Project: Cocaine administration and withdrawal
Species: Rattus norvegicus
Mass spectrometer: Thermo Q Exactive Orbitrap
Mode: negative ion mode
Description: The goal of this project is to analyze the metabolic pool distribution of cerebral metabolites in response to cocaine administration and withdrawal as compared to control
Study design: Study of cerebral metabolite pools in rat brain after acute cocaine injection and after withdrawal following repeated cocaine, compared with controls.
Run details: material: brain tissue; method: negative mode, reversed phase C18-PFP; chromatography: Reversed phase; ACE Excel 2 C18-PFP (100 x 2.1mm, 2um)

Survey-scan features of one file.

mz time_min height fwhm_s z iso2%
678.8 6.07 7.8e3 5 - -
715.5 6.07 7.8e3 5 - -
839.5 6.07 7.7e3 5 - -
781.7 6.07 7.0e3 2 - -
682.4 6.07 6.2e3 4 1 -
983.4 6.07 6.1e3 2 - -
972.6 6.08 1.7e4 4 - -
978.2 6.08 1.6e4 7 - -
970.6 6.08 1.0e4 3 - -
937.9 6.08 1.0e4 5 - -
716.6 6.08 6.7e3 7 - -
693.8 6.08 6.6e3 2 - -
328.7 6.08 6.2e3 2 - -
750.6 6.08 5.8e3 4 - -
662.8 6.09 3.7e4 21 - -
329.4 6.09 2.1e4 3 - -
673.7 6.09 1.6e4 3 - -
905.2 6.09 9.7e3 6 - -
537.6 6.09 7.6e3 4 - -
967.8 6.09 7.2e3 7 - -
298.4 6.09 6.3e3 4 - -
249.2 6.09 5.8e3 5 - -
665.7 6.09 1.8e4 9 - -
844.7 6.09 1.4e4 3 - -
784.7 6.09 1.1e4 4 - -
658.7 6.09 1.1e4 11 - -
250.4 6.09 7.8e3 6 - -
865.4 6.09 7.2e3 5 - -
393.1 6.10 2.2e4 3 - -
639.0 6.10 1.8e4 6 - -
801.6 6.10 1.3e4 2 - -
905.8 6.10 1.1e4 3 1 -
405.6 6.10 1.1e4 5 - -
791.7 6.10 1.0e4 10 - -
527.4 6.10 9.4e3 5 1 -
771.1 6.10 9.3e3 10 1 -
219.2 6.10 7.7e3 2 - -
764.6 6.10 6.9e3 5 - -
684.5 6.10 6.6e3 6 - -
987.8 6.10 6.3e3 5 - -
257.3 6.10 5.7e3 6 - -
173.0 6.11 2.0e4 21 - -
956.4 6.11 1.7e4 5 - -
878.3 6.11 1.5e4 7 - -
360.4 6.11 1.3e4 5 - -
690.0 6.11 1.2e4 10 - -
373.2 6.11 1.2e4 8 - -
267.3 6.11 7.6e3 2 - -
979.7 6.11 2.2e4 3 1 -
930.3 6.11 1.2e4 15 - -
465.5 6.11 1.1e4 9 - -
868.4 6.11 1.1e4 12 - -
686.8 6.11 9.5e3 15 - -
375.6 6.11 7.0e3 1 - -
950.7 6.11 6.2e3 6 - -
810.7 6.12 2.8e4 13 - -
481.3 6.12 1.3e4 4 - -
593.7 6.12 1.2e4 12 - -
729.8 6.12 9.2e3 2 - -
691.9 6.12 9.1e3 4 - -
354.9 6.12 6.7e3 4 - -
994.5 6.12 6.7e3 7 - -
685.8 6.12 6.1e3 2 - -
700.7 6.12 5.9e3 6 - -
760.6 6.13 3.6e4 9 - -
870.5 6.13 3.3e4 8 - -
932.7 6.13 2.4e4 5 1 -
663.8 6.13 2.3e4 10 - -
806.6 6.13 1.3e4 4 1 -
930.8 6.13 1.3e4 3 - -
976.8 6.13 1.2e4 7 - -
943.2 6.13 9.6e3 7 - -
939.0 6.13 8.7e3 4 - -
391.0 6.13 8.7e3 3 - -
597.5 6.13 8.3e3 4 1 -
406.5 6.13 8.2e3 10 - -
990.9 6.13 7.5e3 4 - -
533.6 6.13 7.0e3 6 - -
895.1 6.14 3.1e4 11 - -
857.6 6.14 2.2e4 13 - -
621.7 6.14 1.9e4 13 - -
351.4 6.14 1.7e4 5 - -
952.0 6.14 1.6e4 2 - -
822.9 6.14 1.2e4 5 - -
792.7 6.14 1.1e4 5 1 -
794.7 6.14 9.6e3 2 - -
805.7 6.14 8.5e3 3 - -
812.6 6.14 8.4e3 4 - -
983.7 6.14 7.3e3 3 - -
796.7 6.14 7.1e3 3 - -
962.4 6.14 7.0e3 2 - -
505.6 6.14 6.4e3 5 - -
948.9 6.14 6.4e3 4 - -
425.3 6.14 6.3e3 3 - -
900.2 6.14 3.7e4 23 - -
936.0 6.14 2.8e4 3 - -
592.7 6.14 1.8e4 16 - -
892.2 6.14 1.8e4 7 - -
978.8 6.14 1.7e4 11 - -
85.0 6.14 1.2e4 4 - -
